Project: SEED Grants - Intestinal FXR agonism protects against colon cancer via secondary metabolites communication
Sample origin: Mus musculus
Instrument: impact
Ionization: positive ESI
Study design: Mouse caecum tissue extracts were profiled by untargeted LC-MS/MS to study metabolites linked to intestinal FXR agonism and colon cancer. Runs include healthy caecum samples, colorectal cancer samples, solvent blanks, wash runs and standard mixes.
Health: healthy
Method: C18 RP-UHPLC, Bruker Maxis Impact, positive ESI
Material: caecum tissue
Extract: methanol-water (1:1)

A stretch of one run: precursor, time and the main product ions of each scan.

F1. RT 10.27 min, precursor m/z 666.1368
> 50 %:
380.243, 389.255, 505.335, 563.377
10–50 %:
117.093, 157.123, 322.215, 331.204, 351.230, 371.248, 380.747, 390.253, 410.265, 438.293, 445.271, 447.293, 448.292, 467.310, 496.829, 525.359, 621.413, 622.415

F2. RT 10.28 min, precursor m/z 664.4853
> 50 %:
136.062, 389.247, 447.300, 496.321, 505.343, 563.373, 621.426
10–50 %:
117.092, 139.074, 143.105, 157.120, 313.201, 380.251, 387.237, 438.289, 446.285, 448.294, 467.804, 525.361, 526.349, 554.373, 622.428

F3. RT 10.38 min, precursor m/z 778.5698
> 50 %:
117.092, 175.134, 233.175, 380.247, 389.252, 438.286, 447.294, 467.314, 496.330, 505.333, 525.351, 554.373, 563.379, 583.391, 612.414, 621.420, 679.459, 737.500
10–50 %:
157.124, 525.850, 583.895, 641.435

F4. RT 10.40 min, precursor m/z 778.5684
> 50 %:
117.091, 175.134, 233.175, 409.267, 438.291, 447.292, 467.311, 505.336, 554.374, 563.375, 583.392, 583.894, 621.420, 679.458, 699.476, 728.501, 737.503
10–50 %:
389.253, 496.332, 525.350, 641.434, 670.456

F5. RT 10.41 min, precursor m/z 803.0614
> 50 %:
175.132, 233.173
10–50 %:
117.091, 206.144, 215.147, 445.284, 447.292, 545.366, 554.369, 563.378, 583.394, 583.898, 612.411, 621.418, 641.948, 670.461, 670.953, 737.504, 767.516, 767.785, 795.545, 796.539

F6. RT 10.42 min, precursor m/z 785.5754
> 50 %:
782.287, 782.541, 782.789
10–50 %:
115.077, 117.092, 175.134, 233.175, 291.213, 505.333, 525.355, 563.366, 583.888, 621.417, 670.455, 767.773, 768.047, 768.263, 768.537, 782.033, 783.035, 783.300
≤ 10 %:
554.871

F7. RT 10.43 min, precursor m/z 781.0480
> 50 %:
117.092, 175.133, 233.175, 409.270, 438.286, 447.295, 467.308, 496.329, 505.334, 525.352, 525.853, 554.372, 563.374, 583.393, 621.420, 641.438, 670.958, 679.463, 737.505
10–50 %:
157.123, 380.248, 389.253

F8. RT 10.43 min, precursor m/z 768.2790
> 50 %:
438.288, 554.372, 768.279
10–50 %:
389.253, 409.266, 447.292, 467.310, 496.329, 505.337, 525.350, 525.854, 563.377, 583.390, 583.892, 612.412, 612.916, 621.420, 641.437, 670.457, 679.460, 728.994, 737.505

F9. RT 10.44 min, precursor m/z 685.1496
> 50 %:
447.293, 467.305, 505.332, 621.412, 679.461
10–50 %:
157.121, 186.135, 190.897, 255.157, 380.248, 389.257, 390.261, 438.282, 496.338, 503.321, 545.372, 563.376, 583.399, 622.426, 632.429, 661.465, 680.469

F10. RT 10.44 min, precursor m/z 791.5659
> 50 %:
117.091, 175.134, 233.176, 525.347
10–50 %:
115.075, 157.122, 291.220, 313.197, 389.254, 433.284, 438.293, 447.289, 467.315, 563.376, 621.422, 670.457, 670.951, 699.475, 723.495, 728.496, 737.501, 786.534

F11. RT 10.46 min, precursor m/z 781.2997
> 50 %:
117.092, 175.134, 233.175, 380.246, 409.269, 438.288, 447.295, 467.310, 496.331, 505.333, 525.352, 554.371, 563.380, 583.393, 612.412, 621.419, 641.933, 679.464, 737.506
10–50 %:
389.254, 496.835, 670.455

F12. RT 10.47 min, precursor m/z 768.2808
> 50 %:
641.435, 768.278
10–50 %:
380.246, 409.269, 438.290, 447.293, 467.310, 496.329, 496.832, 505.334, 525.354, 554.375, 554.876, 563.378, 583.394, 612.414, 612.916, 621.424, 641.935, 670.457, 679.464, 737.504

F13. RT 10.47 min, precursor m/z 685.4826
> 50 %:
175.132, 233.170, 389.252, 438.287, 447.297, 505.334, 506.342, 563.375, 583.382, 621.423
10–50 %:
117.094, 342.219, 409.762, 438.786, 467.311, 487.325, 496.328, 525.352, 603.398, 622.422, 677.440, 679.461

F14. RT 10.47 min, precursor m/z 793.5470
> 50 %:
793.542
10–50 %:
117.090, 175.134, 233.174, 447.295, 493.662, 496.326, 505.337, 554.375, 563.381, 576.389, 583.392, 612.409, 621.423, 622.421, 641.933, 670.456, 679.458, 699.468, 699.973, 728.493, 737.502

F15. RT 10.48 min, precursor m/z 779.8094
> 50 %:
117.091, 175.133, 186.125, 233.174, 389.253, 447.292, 467.309, 467.813, 496.330, 496.832, 505.337, 525.351, 554.376, 554.875, 563.376, 583.395, 612.417, 612.917, 621.418, 670.453, 679.463, 737.505

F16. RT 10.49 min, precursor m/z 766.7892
> 50 %:
117.091, 175.134, 233.176, 389.251, 409.269, 438.290, 447.290, 467.313, 467.812, 496.330, 505.337, 525.350, 554.375, 563.374, 583.393, 612.409, 612.915, 621.423, 641.430, 670.456, 679.458, 737.504

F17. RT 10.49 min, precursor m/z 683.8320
> 50 %:
117.091, 197.113, 380.246, 380.752, 389.250, 390.261, 447.292, 505.337, 525.351, 563.383, 621.419, 679.458
10–50 %:
175.142, 379.239, 409.267, 448.307, 467.819, 496.329, 506.335, 605.401, 642.454, 680.458

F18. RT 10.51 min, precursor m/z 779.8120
> 50 %:
175.133, 186.125, 233.175, 291.218, 409.270, 438.287, 447.293, 467.309, 496.330, 505.334, 525.350, 525.853, 554.372, 563.378, 583.394, 583.897, 612.414, 621.420, 670.458, 670.958, 679.465, 737.504

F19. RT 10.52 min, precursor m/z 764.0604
> 50 %:
117.091, 175.133, 186.124, 233.175, 389.252, 409.267, 438.287, 447.294, 467.306, 496.331, 505.337, 525.352, 525.852, 554.370, 563.377, 583.394, 612.411, 621.419, 641.438, 679.460, 699.475, 737.505

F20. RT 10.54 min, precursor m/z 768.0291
> 50 %:
768.026
10–50 %:
175.132, 233.175, 389.251, 409.267, 438.290, 447.295, 467.310, 467.808, 496.330, 496.833, 505.334, 525.351, 554.376, 554.875, 563.378, 612.413, 612.919, 621.419, 641.434, 679.461, 737.502

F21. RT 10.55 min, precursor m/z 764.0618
> 50 %:
117.091, 175.133, 233.176, 389.252, 409.269, 438.292, 447.294, 467.308, 496.335, 505.336, 525.351, 554.369, 563.375, 583.392, 612.414, 621.423, 641.428, 670.455, 679.461, 737.503
10–50 %:
467.808, 583.894

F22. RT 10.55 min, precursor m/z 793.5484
> 50 %:
233.174, 793.543
10–50 %:
117.091, 175.134, 186.126, 244.164, 409.260, 438.286, 467.310, 467.810, 496.330, 505.334, 554.370, 563.378, 607.400, 612.914, 621.418, 641.436, 679.461, 699.476, 737.500, 738.503

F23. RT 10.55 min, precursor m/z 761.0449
> 50 %:
117.092, 175.134, 233.174, 621.416
10–50 %:
108.085, 115.077, 157.125, 166.127, 291.215, 387.228, 389.252, 447.292, 496.331, 505.340, 563.376, 583.393, 583.898, 603.412, 670.457, 679.463, 728.504, 737.505

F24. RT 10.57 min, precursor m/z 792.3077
> 50 %:
175.134, 233.176, 389.253, 505.339, 518.347, 563.378, 612.415
10–50 %:
115.075, 117.092, 215.145, 291.221, 371.244, 409.273, 431.281, 447.296, 496.327, 525.356, 525.854, 583.397, 621.417, 670.454, 679.460

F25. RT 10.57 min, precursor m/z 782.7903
> 50 %:
389.253, 409.266, 438.290, 447.294, 467.311, 496.331, 505.336, 525.352, 554.377, 583.394, 612.414, 641.436, 670.458, 679.460, 699.475, 737.503, 782.790
10–50 %:
563.380, 612.917, 641.936, 699.978, 728.501

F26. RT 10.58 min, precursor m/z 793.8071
> 50 %:
117.092, 233.176, 505.337, 554.372, 583.394, 612.412, 641.438, 737.503, 793.797
10–50 %:
175.129, 186.125, 291.215, 409.264, 447.293, 467.813, 512.674, 525.349, 583.890, 621.419, 679.459, 728.493, 738.508

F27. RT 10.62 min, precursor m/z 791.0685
> 50 %:
117.091, 175.132, 233.175, 291.215, 447.290, 505.333, 525.348, 563.370, 583.393, 679.458, 737.502
10–50 %:
157.123, 371.241, 389.254, 409.266, 438.284, 467.306, 489.322, 496.331, 547.364, 612.422, 621.413

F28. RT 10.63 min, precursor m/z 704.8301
> 50 %:
117.091, 331.202, 371.242, 409.259, 438.285, 438.792, 447.294, 496.333, 505.340, 525.361, 679.454
10–50 %:
215.130, 215.151, 273.181, 380.248, 389.248, 448.297, 506.345, 526.364, 563.371, 621.430, 622.427

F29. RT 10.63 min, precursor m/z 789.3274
> 50 %:
117.092, 175.133, 233.177, 447.289, 467.306, 505.338, 621.421, 737.504
10–50 %:
157.125, 186.124, 389.253, 431.281, 491.318, 496.327, 525.354, 554.370, 563.377, 641.436, 641.940, 665.445, 679.473, 781.527

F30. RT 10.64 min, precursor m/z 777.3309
> 50 %:
117.091, 175.132, 233.174, 447.293, 467.308, 496.332, 525.352, 554.369, 563.377, 621.418, 679.461, 737.502
10–50 %:
186.124, 291.216, 389.252, 438.290, 496.829, 505.337, 554.873, 583.391, 612.413, 738.508

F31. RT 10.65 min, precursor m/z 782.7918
> 50 %:
117.092, 175.133, 409.267, 438.287, 447.295, 467.309, 496.330, 505.338, 525.349, 554.372, 554.874, 563.378, 583.395, 583.894, 612.415, 641.434, 641.935, 670.456, 670.959, 699.475, 737.506, 782.788

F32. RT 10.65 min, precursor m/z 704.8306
> 50 %:
175.134, 389.249, 409.267, 447.292, 496.332, 505.333, 563.375, 679.470
10–50 %:
117.092, 157.124, 233.179, 313.198, 331.205, 351.233, 371.234, 380.242, 438.275, 582.391, 583.395, 621.417, 622.421, 632.427

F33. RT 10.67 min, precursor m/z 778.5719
> 50 %:
117.092, 157.123, 175.134, 233.176, 389.252, 409.267, 438.289, 447.293, 467.308, 496.330, 496.836, 505.336, 525.351, 525.854, 554.373, 563.379, 583.396, 612.412, 621.418, 641.437, 679.464, 737.504

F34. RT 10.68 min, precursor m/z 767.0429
> 50 %:
117.092, 175.133, 233.175, 389.250, 438.287, 447.294, 467.311, 496.330, 505.335, 525.352, 554.372, 554.876, 563.377, 583.394, 612.916, 621.417, 670.459, 679.463, 737.508
10–50 %:
409.270, 467.810, 612.417

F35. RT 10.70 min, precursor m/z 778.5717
> 50 %:
117.091, 175.134, 233.176, 380.245, 389.253, 409.267, 438.291, 447.294, 467.308, 496.329, 505.337, 525.354, 554.371, 554.871, 563.378, 583.391, 612.415, 621.420, 641.434, 670.458, 679.462, 737.505

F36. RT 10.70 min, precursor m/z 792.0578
> 50 %:
115.076, 117.093, 175.134, 186.124, 233.175, 467.308, 496.332, 505.337, 563.377, 583.390, 621.420, 737.507
10–50 %:
291.215, 380.246, 389.254, 438.292, 447.292, 525.351, 612.420, 612.913, 679.462, 723.488

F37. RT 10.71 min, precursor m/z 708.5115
> 50 %:
495.266, 551.332, 607.393
10–50 %:
439.206, 496.271, 552.335, 608.397, 663.456, 664.461, 706.154, 706.485, 706.817
≤ 10 %:
440.215, 447.299, 497.268, 498.823, 553.333, 609.399, 665.463, 679.461, 706.683, 708.501

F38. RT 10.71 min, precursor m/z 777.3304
> 50 %:
117.092, 175.134, 186.125, 233.176, 389.251, 438.288, 447.293, 505.338, 554.375, 563.380, 612.418, 621.422, 679.460, 737.507
10–50 %:
157.122, 467.311, 496.333, 525.354, 583.390, 583.894, 641.436, 670.453

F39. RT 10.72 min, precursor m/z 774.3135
> 50 %:
117.092, 175.133, 233.176, 563.375, 621.419, 679.457
10–50 %:
99.082, 115.073, 157.122, 291.217, 313.201, 389.252, 438.288, 467.309, 496.333, 505.335, 506.342, 525.351, 554.373, 583.385, 622.418, 737.502

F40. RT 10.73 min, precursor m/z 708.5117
> 50 %:
495.267, 551.329, 607.392, 663.455
10–50 %:
496.271, 552.334, 608.397, 609.404, 664.460, 706.483
≤ 10 %:
117.090, 175.137, 373.241, 383.157, 439.155, 439.206, 440.216, 497.270, 553.340, 665.459, 706.146, 706.817

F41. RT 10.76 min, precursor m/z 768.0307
> 50 %:
768.027
10–50 %:
233.175, 409.268, 438.289, 447.294, 467.310, 496.327, 496.835, 505.341, 525.353, 525.852, 554.372, 563.381, 583.395, 583.895, 612.416, 621.424, 641.936, 679.465, 699.482, 699.976, 737.502

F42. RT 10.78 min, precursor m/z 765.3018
> 50 %:
117.090, 175.133, 233.174, 291.218, 438.288, 447.296, 467.308, 505.336, 554.378, 563.375, 583.393, 621.419, 641.438, 670.956, 679.459, 737.508
10–50 %:
157.121, 389.249, 409.267, 525.852, 554.874, 612.415

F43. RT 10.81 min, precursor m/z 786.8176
> 50 %:
117.093, 175.135, 233.177
10–50 %:
115.075, 157.123, 186.127, 291.216, 438.290, 496.327, 505.340, 563.379, 583.394, 612.414, 621.424, 641.441, 670.456, 680.470, 729.003, 737.503, 781.532, 783.038, 783.296

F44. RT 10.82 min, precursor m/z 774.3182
> 50 %:
117.092, 175.133, 233.176, 563.383, 621.417, 737.501
10–50 %:
115.077, 157.124, 186.122, 291.214, 371.246, 389.252, 447.295, 496.334, 505.342, 525.358, 554.367, 583.392, 583.892, 612.414, 641.934, 679.461

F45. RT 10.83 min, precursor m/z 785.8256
> 50 %:
782.287, 782.539, 782.794, 783.042
10–50 %:
117.092, 175.136, 233.175, 447.297, 505.339, 612.412, 737.499, 782.041, 783.289
≤ 10 %:
291.219, 525.352, 583.390, 621.420, 641.429, 679.460, 699.473, 738.512, 783.541

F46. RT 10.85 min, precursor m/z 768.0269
> 50 %:
505.338, 737.505, 768.032
10–50 %:
157.124, 389.248, 409.267, 438.292, 447.296, 467.310, 467.812, 496.329, 525.848, 554.371, 563.371, 583.389, 612.412, 612.921, 641.433, 641.932, 670.453, 679.453, 699.482

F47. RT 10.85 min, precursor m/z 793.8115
> 50 %:
175.134, 431.281, 447.296, 793.803
10–50 %:
117.092, 157.124, 233.175, 291.220, 409.273, 438.289, 467.309, 496.333, 554.872, 563.377, 612.413, 612.913, 621.420, 665.445, 670.963, 728.995, 737.503, 787.050

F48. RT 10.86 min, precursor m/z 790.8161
> 50 %:
117.092, 175.134, 233.175, 447.295, 467.312, 679.457
10–50 %:
115.076, 157.122, 291.219, 389.251, 438.287, 496.832, 505.335, 554.368, 563.375, 583.386, 612.919, 621.424, 641.437, 680.463, 737.502, 781.527

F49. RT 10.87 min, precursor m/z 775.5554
> 50 %:
117.092, 175.133, 233.176, 447.294, 505.335, 563.378, 621.421, 679.458, 737.507
10–50 %:
115.076, 157.124, 186.124, 291.217, 371.241, 389.253, 467.310, 496.327, 525.352, 564.382, 612.419, 680.463, 738.502

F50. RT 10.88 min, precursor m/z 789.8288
> 50 %:
117.091, 175.133, 233.177, 447.298, 621.416, 679.464, 737.504
10–50 %:
115.077, 291.219, 389.251, 438.285, 467.311, 487.324, 496.330, 505.335, 525.351, 554.378, 563.379, 583.394, 612.409, 612.922, 641.436

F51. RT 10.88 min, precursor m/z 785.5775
> 50 %:
782.289, 782.535, 782.790
10–50 %:
175.133, 233.175, 782.040, 783.038, 783.287
≤ 10 %:
117.093, 389.254, 438.289, 447.304, 496.835, 505.336, 525.350, 563.383, 583.896, 621.422, 670.445, 679.467, 737.507, 783.532

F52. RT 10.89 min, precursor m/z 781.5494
> 50 %:
117.092, 175.133, 186.124, 233.174, 389.251, 409.267, 438.288, 447.294, 467.309, 496.331, 505.335, 525.351, 554.372, 554.873, 563.379, 583.391, 612.415, 612.917, 621.421, 641.433, 679.462, 737.505

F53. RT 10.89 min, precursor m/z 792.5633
> 50 %:
117.092, 175.134, 186.123, 233.175, 447.290, 621.418, 737.509, 781.531
10–50 %:
291.217, 313.201, 389.251, 487.320, 496.329, 505.335, 525.347, 554.369, 563.377, 583.397, 612.411, 612.908, 670.959, 679.464

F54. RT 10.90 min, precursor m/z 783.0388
> 50 %:
409.269, 438.289, 447.294, 467.310, 496.331, 496.830, 505.335, 525.349, 525.852, 554.372, 554.873, 583.393, 583.891, 612.416, 612.917, 641.435, 641.937, 670.957, 679.459, 699.478, 737.503, 783.037

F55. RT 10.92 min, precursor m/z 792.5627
> 50 %:
115.078, 117.091, 175.133, 233.174, 389.252, 447.292, 505.334, 563.379, 621.421, 665.444, 737.501
10–50 %:
291.219, 429.283, 433.280, 467.309, 496.336, 525.350, 547.365, 554.870, 583.395, 641.932, 679.466

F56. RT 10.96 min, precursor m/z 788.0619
> 50 %:
117.093, 175.134, 233.174, 447.298
10–50 %:
99.079, 115.076, 157.121, 186.122, 291.217, 389.253, 409.269, 491.317, 496.335, 505.343, 525.349, 554.379, 563.377, 583.891, 612.410, 621.420, 679.471, 737.506

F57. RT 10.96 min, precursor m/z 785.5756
> 50 %:
782.286, 782.538, 782.789
10–50 %:
175.132, 233.175, 782.039, 783.040, 783.293
≤ 10 %:
115.075, 117.093, 157.126, 438.792, 467.307, 525.852, 554.375, 554.874, 612.410, 621.416, 679.458, 699.477, 737.512, 757.528

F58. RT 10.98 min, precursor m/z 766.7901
> 50 %:
175.133, 186.125, 233.174, 313.197, 389.253, 409.266, 438.787, 447.290, 467.314, 496.830, 505.339, 554.879, 563.387, 583.396, 612.917, 621.409, 641.944, 670.966, 679.468, 737.509, 758.528
10–50 %:
117.094

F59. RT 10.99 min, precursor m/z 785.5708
> 50 %:
782.291, 782.537, 782.789
10–50 %:
117.091, 175.133, 782.039, 783.041, 783.291, 783.553
≤ 10 %:
115.077, 233.176, 447.300, 496.830, 525.351, 554.868, 612.418, 621.421, 679.466, 699.982, 728.496, 737.503, 758.023

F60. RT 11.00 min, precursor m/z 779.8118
> 50 %:
117.092, 175.134, 186.125, 233.175, 389.251, 409.267, 438.288, 447.295, 467.311, 496.330, 505.336, 525.353, 554.375, 563.378, 583.393, 583.894, 612.413, 621.419, 641.437, 670.456, 679.463, 737.502

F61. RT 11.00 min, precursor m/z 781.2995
> 50 %:
117.091, 175.133, 186.125, 233.175, 380.245, 389.251, 438.288, 447.294, 467.309, 496.332, 496.830, 505.335, 525.349, 554.373, 563.377, 583.393, 583.894, 612.415, 621.419, 641.438, 679.461, 737.502

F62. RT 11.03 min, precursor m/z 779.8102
> 50 %:
117.092, 175.133, 186.125, 233.175, 409.267, 438.289, 447.294, 467.309, 496.330, 496.831, 505.336, 525.349, 554.372, 563.378, 583.393, 612.415, 612.916, 621.419, 641.435, 670.456, 679.460, 737.503

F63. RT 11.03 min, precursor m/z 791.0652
> 50 %:
115.077, 117.092, 175.134, 233.176, 291.216, 389.251, 447.292, 467.309, 491.319, 496.335, 505.335, 563.382, 621.422, 679.462, 737.506
10–50 %:
525.356, 554.379, 576.391, 583.890, 612.412, 634.431, 757.515
